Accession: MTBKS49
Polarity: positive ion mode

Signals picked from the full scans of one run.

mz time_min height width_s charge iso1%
876.647 16.36 7.4e1 5 1 70
837.582 16.36 6.5e1 5 1 59
581.238 16.36 6.5e1 8 - -
703.271 16.37 8.4e1 11 1 51
581.227 16.37 6.1e1 4 - -
832.624 16.38 1.5e2 6 1 57
947.499 16.38 1.2e2 6 1 50
1211.532 16.38 7.5e1 5 - -
832.612 16.39 1.5e2 4 - -
608.541 16.39 1.3e2 5 - -
567.430 16.39 1.2e2 4 - -
501.341 16.39 6.9e1 5 - -
307.222 16.40 9.3e1 5 - -
793.552 16.40 8.2e1 6 1 55
531.390 16.40 6.2e1 5 1 36
541.377 16.41 8.3e1 3 - -
604.261 16.41 6.3e1 6 - -
501.348 16.41 6.1e1 6 - -
780.540 16.41 2.1e2 8 1 48
788.597 16.41 2.0e2 5 1 55
826.555 16.41 1.3e2 4 1 52
554.504 16.41 6.3e1 9 1 33
900.515 16.41 6.2e1 4 - -
831.509 16.41 5.8e1 4 - -
111.016 16.42 5.9e1 6 - -
969.563 16.43 1.3e2 5 1 52
716.558 16.43 1.0e2 9 - -
507.394 16.43 9.3e1 6 1 44
744.571 16.44 2.1e2 6 1 52
964.606 16.44 2.0e2 5 1 60
820.465 16.44 5.5e1 6 - -
749.519 16.46 1.4e2 5 1 45
589.470 16.46 1.3e2 15 - -
750.515 16.46 5.7e1 5 1 70
700.546 16.46 2.1e2 7 1 40
144.980 16.48 9.2e1 37 - -
656.520 16.50 1.9e2 6 1 41
579.251 16.52 2.2e2 4 1 48
617.434 16.52 5.8e1 3 - -
787.481 16.53 8.8e1 2 1 54
782.537 16.53 7.6e1 4 - -
815.516 16.53 5.7e1 6 - -
612.492 16.54 1.9e2 5 - -
637.282 16.54 1.4e2 6 - -
775.522 16.54 7.0e1 5 - -
583.419 16.56 7.3e1 6 - -
762.502 16.57 7.1e1 5 1 61
445.313 16.57 6.1e1 4 - -
654.272 16.57 5.9e1 4 - -
568.465 16.57 1.3e2 6 1 44
437.139 16.57 8.8e1 7 - -
623.270 16.57 7.4e1 4 - -
573.429 16.57 5.8e1 4 - -
524.443 16.58 9.3e1 4 1 35
800.535 16.58 5.4e1 5 1 47
611.455 16.60 1.2e2 6 - -
435.141 16.60 7.8e1 8 1 19
480.418 16.61 6.0e1 5 - -
808.545 16.61 5.8e1 5 1 42
814.547 16.63 1.2e2 3 1 51
377.209 16.65 1.2e2 6 - -
108.905 16.65 8.4e1 35 - -
571.431 16.66 1.1e2 4 - -
750.501 16.66 1.1e2 3 1 56
279.153 16.67 1.6e2 4 1 24
167.031 16.67 9.1e1 6 - -
802.552 16.69 1.8e2 3 1 43
259.183 16.69 1.1e2 5 - -
129.051 16.69 6.8e1 4 - -
637.276 16.70 7.9e1 6 - -
103.955 16.72 6.2e1 36 - -
102.073 16.73 7.3e1 27 - -
106.905 16.78 9.0e1 35 - -
738.502 16.89 1.8e2 4 1 46
559.424 16.89 1.2e2 3 - -
589.471 16.91 1.1e2 4 1 35
658.401 16.93 8.6e1 3 - -
760.435 16.93 7.4e1 3 - -
720.415 16.93 6.4e1 4 - -
541.379 16.94 1.4e2 9 1 32
786.454 16.94 1.3e2 3 1 46
501.350 16.94 1.2e2 9 - -
461.318 16.94 1.0e2 8 1 32
810.520 16.94 8.3e1 10 - -
729.481 16.95 1.3e2 7 1 44
747.492 16.95 1.0e2 7 - -
831.558 16.96 1.2e2 6 - -
475.335 16.96 5.4e1 3 - -
336.253 16.96 1.5e2 3 - -
848.567 16.96 1.4e2 4 - -
826.533 16.96 1.3e2 5 1 45
847.562 16.96 1.1e2 5 - -
834.556 16.97 1.3e2 5 1 49
337.262 16.97 5.8e1 6 - -
515.364 16.97 5.5e1 7 1 41
308.224 16.98 1.2e2 6 - -
233.186 16.98 5.6e1 6 - -
788.515 17.00 1.9e2 5 1 49
791.537 17.00 1.8e2 6 - -
1084.823 17.00 1.5e2 4 1 71
827.544 17.00 7.2e1 5 - -
854.396 17.01 1.8e2 7 - -
778.530 17.01 9.2e1 9 - -
771.488 17.01 7.2e1 5 - -
583.429 17.01 5.9e1 6 - -
321.307 17.01 7.9e1 3 1 31
771.480 17.01 7.2e1 9 - -
338.778 17.02 7.4e1 3 - -
542.380 17.02 5.7e1 5 - -
698.437 17.03 1.2e2 4 1 56
767.518 17.03 7.1e1 5 - -
228.191 17.03 5.6e1 3 - -
760.429 17.03 5.5e1 4 1 46
738.466 17.04 2.0e2 3 1 41
658.406 17.04 8.5e1 3 - -
952.574 17.04 7.8e1 4 1 45
720.405 17.04 6.8e1 4 - -
743.429 17.04 5.8e1 3 1 40
610.178 17.06 6.9e1 6 - -
639.267 17.06 6.2e1 16 - -
103.956 17.08 5.9e1 33 - -
888.522 17.12 6.3e1 3 - -
888.510 17.14 5.7e1 6 - -
102.074 17.15 8.3e1 13 - -
371.307 17.15 7.5e1 7 - -
855.391 17.15 7.4e1 5 - -
142.095 17.15 6.9e1 14 - -
336.255 17.15 6.8e1 14 - -
655.271 17.15 5.7e1 2 - -
975.533 17.16 1.2e2 15 1 53
291.293 17.16 6.6e1 3 - -
324.321 17.16 6.1e1 4 - -
961.564 17.16 5.8e1 12 - -
429.357 17.16 5.7e1 5 - -
616.483 17.16 5.5e1 7 - -
609.285 17.17 1.7e2 10 - -
391.277 17.17 1.3e2 13 1 29
519.287 17.17 1.1e2 8 1 45
419.308 17.17 1.1e2 6 - -
354.327 17.17 7.6e1 3 - -
976.531 17.17 7.5e1 8 - -
1043.476 17.17 6.9e1 10 1 60
980.612 17.17 6.6e1 13 - -
622.267 17.17 5.5e1 17 - -
111.115 17.17 1.3e2 4 1 10
517.289 17.17 1.3e2 12 - -
267.263 17.17 7.3e1 4 - -
651.269 17.17 5.9e1 16 - -
125.130 17.17 5.3e1 4 - -
615.480 17.19 1.9e2 15 - -
960.564 17.19 1.4e2 17 - -
595.463 17.19 1.0e2 15 - -
1045.475 17.19 7.3e1 8 - -
982.637 17.19 5.4e1 7 - -
106.905 17.21 1.0e2 39 - -
1045.474 17.23 5.8e1 9 1 67
573.480 17.25 5.8e1 5 - -
770.565 17.26 1.4e2 4 1 53
591.490 17.26 6.2e1 10 - -
108.905 17.27 9.8e1 38 - -
327.247 17.28 6.9e1 4 - -
928.552 17.31 1.1e2 10 - -
569.412 17.31 8.3e1 21 - -
489.347 17.32 5.7e1 22 - -
888.521 17.36 8.2e1 14 - -
929.555 17.37 6.7e1 14 1 36
848.485 17.38 7.7e1 14 - -
763.512 17.39 6.5e1 4 - -
663.444 17.40 1.1e2 5 - -
764.532 17.40 1.1e2 7 1 48
763.500 17.41 7.7e1 4 - -
816.629 17.42 7.4e1 4 1 43
569.439 17.44 2.1e2 3 1 37
309.235 17.44 1.8e2 3 1 22
857.409 17.44 1.8e2 4 - -
787.467 17.44 1.4e2 4 1 55
740.485 17.44 9.4e1 4 - -
698.431 17.44 7.8e1 4 - -
772.611 17.44 7.0e1 5 - -
543.393 17.44 6.9e1 6 - -
855.405 17.45 1.6e2 5 1 45
698.444 17.45 9.5e1 4 1 37
503.361 17.45 6.3e1 6 - -
621.267 17.45 5.9e1 8 - -
591.488 17.45 5.4e1 4 1 42
728.580 17.45 8.0e1 4 - -
501.349 17.45 5.9e1 4 1 46
337.264 17.46 1.0e2 5 - -
307.219 17.46 9.2e1 3 - -
609.283 17.46 6.0e1 10 - -
684.558 17.47 6.6e1 4 - -
757.508 17.49 9.0e1 4 - -
726.458 17.49 8.5e1 3 - -
775.520 17.49 6.1e1 6 1 64
818.567 17.50 1.8e2 4 1 52
813.482 17.50 1.7e2 4 1 58
757.517 17.50 8.3e1 4 1 48
621.259 17.50 5.4e1 15 - -
595.466 17.50 2.1e2 5 - -
529.381 17.50 1.4e2 7 - -
489.347 17.50 1.3e2 6 1 32
633.390 17.50 5.8e1 6 - -
726.470 17.51 1.3e2 5 1 41
748.441 17.51 5.7e1 6 - -
766.506 17.52 2.2e2 3 - -
686.438 17.52 8.7e1 5 1 51
748.427 17.52 5.7e1 5 - -
102.072 17.56 5.8e1 8 - -
182.186 17.57 1.1e2 6 1 15
342.258 17.59 7.3e1 11 - -
144.980 17.60 2.3e2 10 - -
103.955 17.60 1.6e2 10 - -
105.954 17.60 8.9e1 10 - -
956.598 17.60 5.4e1 4 - -
608.282 17.64 1.4e2 10 - -
928.555 17.64 9.0e1 16 - -
102.089 17.65 1.1e2 11 - -
606.275 17.66 2.0e2 14 - -
888.523 17.67 6.0e1 14 - -
848.494 17.68 6.7e1 14 1 51
956.611 17.72 7.6e1 7 - -
430.370 17.73 2.2e2 5 1 23
864.493 17.80 7.6e1 4 - -
185.986 17.81 2.3e2 3 - -
187.982 17.81 1.6e2 3 - -
615.487 17.81 1.5e2 2 - -
908.460 17.81 1.2e2 2 - -
803.531 17.81 1.1e2 5 1 72
161.970 17.81 1.1e2 3 - -
548.202 17.82 2.1e2 2 2 87
993.490 17.82 1.8e2 2 - -
394.731 17.82 1.7e2 3 - -
526.199 17.82 1.7e2 2 - -
525.202 17.82 1.6e2 3 - -
304.889 17.82 1.5e2 2 - -
1044.485 17.82 1.1e2 3 - -
488.254 17.82 1.1e2 3 - -
550.700 17.82 1.0e2 3 - -
486.237 17.82 1.0e2 2 - -
395.730 17.82 9.8e1 3 - -
651.129 17.82 8.8e1 2 - -
553.705 17.82 6.9e1 3 - -
111.521 17.83 1.8e2 3 - -
313.896 17.83 1.4e2 5 - -
493.733 17.83 1.1e2 4 - -
112.518 17.83 9.8e1 5 - -
146.980 17.83 9.0e1 9 - -
275.890 17.83 9.0e1 3 - -
102.507 17.83 8.1e1 5 - -
244.882 17.83 7.5e1 4 - -
554.704 17.83 6.9e1 3 - -
530.698 17.83 6.7e1 3 - -
100.752 17.83 6.5e1 2 - -
266.885 17.83 6.2e1 3 - -
103.959 17.83 1.7e2 5 - -
267.891 17.83 1.4e2 5 - -
248.860 17.83 1.3e2 2 - -
496.736 17.83 9.2e1 4 - -
153.960 17.84 9.9e1 7 - -
155.970 17.84 9.8e1 3 - -
223.985 17.85 1.6e2 7 - -
112.967 17.85 6.9e1 4 - -
178.989 17.86 1.9e2 9 - -
108.962 17.86 1.7e2 8 - -
496.240 17.86 1.4e2 6 - -
126.968 17.86 1.1e2 9 - -
195.990 17.86 8.2e1 6 - -
124.959 17.87 8.6e1 9 - -
176.953 17.88 1.7e2 3 - -
149.988 17.88 9.1e1 7 - -
281.854 17.88 6.8e1 7 - -
135.926 17.89 1.7e2 3 - -
201.973 17.89 6.9e1 3 - -
298.858 17.90 7.4e1 5 - -
241.878 17.90 6.1e1 5 - -
261.865 17.91 6.9e1 5 - -
158.001 17.91 5.8e1 13 - -
300.880 17.92 9.2e1 5 - -
110.016 17.94 1.6e2 9 - -
142.961 17.94 1.7e2 12 - -
241.883 17.94 5.6e1 3 - -
147.933 17.95 8.0e1 19 - -
131.973 17.96 5.4e1 22 - -
277.856 17.97 6.3e1 16 - -
408.779 17.97 5.7e1 8 - -
258.876 17.98 2.2e2 8 - -
111.968 17.98 1.6e2 20 - -
112.958 17.98 1.1e2 14 - -
363.786 17.99 8.1e1 5 - -
114.222 18.00 9.2e1 13 - -
149.934 18.00 9.2e1 12 - -
263.864 18.00 8.7e1 6 - -
304.883 18.00 7.9e1 5 - -
289.881 18.00 6.9e1 3 - -
285.889 18.00 5.7e1 13 - -
156.975 18.00 7.2e1 5 - -
244.865 18.01 7.3e1 18 - -
294.867 18.01 5.9e1 5 - -
363.781 18.02 8.0e1 12 - -
248.859 18.04 7.7e1 17 - -
297.873 18.04 5.8e1 8 - -
300.872 18.05 1.4e2 7 - -
159.966 18.05 1.1e2 55 - -
257.848 18.05 1.3e2 20 - -
304.866 18.05 1.1e2 5 - -
255.850 18.05 9.4e1 10 - -
303.865 18.05 6.5e1 6 - -
256.852 18.06 1.4e2 7 - -
383.829 18.06 6.6e1 4 - -
186.954 18.07 1.9e2 4 - -
259.851 18.07 1.9e2 22 - -
408.773 18.07 7.3e1 3 - -
382.830 18.08 8.5e1 6 - -
289.887 18.08 5.9e1 4 - -
130.966 18.09 1.8e2 28 - -
298.863 18.09 1.1e2 17 - -
385.831 18.09 6.4e1 5 - -
439.752 18.10 5.4e1 6 - -
253.851 18.11 1.1e2 19 - -
302.862 18.11 8.4e1 5 - -
403.742 18.11 8.0e1 16 - -
399.743 18.11 7.3e1 17 - -
248.856 18.11 6.4e1 13 - -
301.856 18.11 6.3e1 7 - -
401.737 18.11 6.1e1 13 - -
401.745 18.11 7.2e1 6 - -
386.829 18.11 7.0e1 8 - -
261.854 18.12 9.0e1 3 - -
380.837 18.13 1.1e2 5 - -
404.747 18.13 6.2e1 7 - -
256.851 18.15 1.2e2 13 - -
381.832 18.16 7.1e1 7 - -
402.743 18.16 6.9e1 7 - -
300.866 18.18 1.0e2 5 - -
388.840 18.18 5.9e1 5 - -
149.932 18.19 6.6e1 20 - -
408.774 18.19 6.1e1 5 - -
263.864 18.20 6.4e1 7 - -
156.968 18.20 6.0e1 6 - -
258.875 18.21 1.6e2 3 - -
261.854 18.21 8.4e1 12 - -
485.733 18.21 6.3e1 18 - -
112.957 18.21 6.1e1 11 - -
377.836 18.22 5.6e1 12 - -
385.834 18.24 8.8e1 35 - -
258.870 18.25 1.5e2 2 - -
383.834 18.27 1.2e2 13 - -
186.956 18.28 2.2e2 15 - -
380.834 18.28 1.3e2 49 - -
381.834 18.29 8.5e1 39 - -
253.848 18.29 7.1e1 5 1 21
378.833 18.30 7.0e1 18 - -
488.738 18.30 6.2e1 15 - -
302.859 18.33 5.6e1 4 - -
388.835 18.33 5.6e1 15 - -
253.852 18.34 6.2e1 18 - -
386.834 18.35 9.4e1 42 - -
384.833 18.36 1.2e2 47 - -
378.832 18.37 6.7e1 5 - -
298.860 18.38 6.5e1 4 - -
489.737 18.39 6.4e1 14 - -
147.939 18.39 6.3e1 4 - -
259.855 18.43 1.0e2 6 - -
489.744 18.43 6.0e1 5 - -
382.835 18.44 1.3e2 49 - -
383.834 18.44 1.1e2 15 - -
258.869 18.44 9.8e1 11 - -
487.741 18.44 7.1e1 10 - -
341.810 18.44 5.6e1 25 - -
182.974 18.45 2.1e2 5 - -
379.833 18.45 7.2e1 26 - -
300.866 18.45 6.7e1 5 - -
343.808 18.48 5.5e1 30 - -
287.881 18.49 7.8e1 7 - -
488.733 18.50 5.9e1 4 - -
182.971 18.51 1.9e2 4 - -
257.847 18.51 6.3e1 10 - -
378.835 18.52 6.1e1 30 - -
147.939 18.55 6.8e1 4 - -
341.809 18.56 6.0e1 10 - -
300.865 18.57 5.7e1 5 - -
182.973 18.58 1.9e2 3 - -
382.830 18.60 1.0e2 5 - -
381.828 18.60 6.0e1 5 - -
186.957 18.61 1.6e2 3 - -
182.971 18.62 1.8e2 9 - -
139.964 18.64 1.0e2 4 - -
383.833 18.66 1.1e2 6 - -
341.805 18.69 5.4e1 10 - -
259.854 18.71 6.3e1 8 - -
297.078 18.73 6.3e1 19 - -
383.832 18.76 7.4e1 5 - -
341.812 18.76 6.2e1 14 - -
339.808 18.78 6.5e1 7 - -
342.809 18.79 5.7e1 22 - -
186.954 18.80 1.4e2 5 - -
383.836 18.82 8.4e1 13 - -
258.874 18.82 5.6e1 10 - -
297.080 18.85 6.8e1 9 - -
182.968 18.86 1.7e2 10 - -
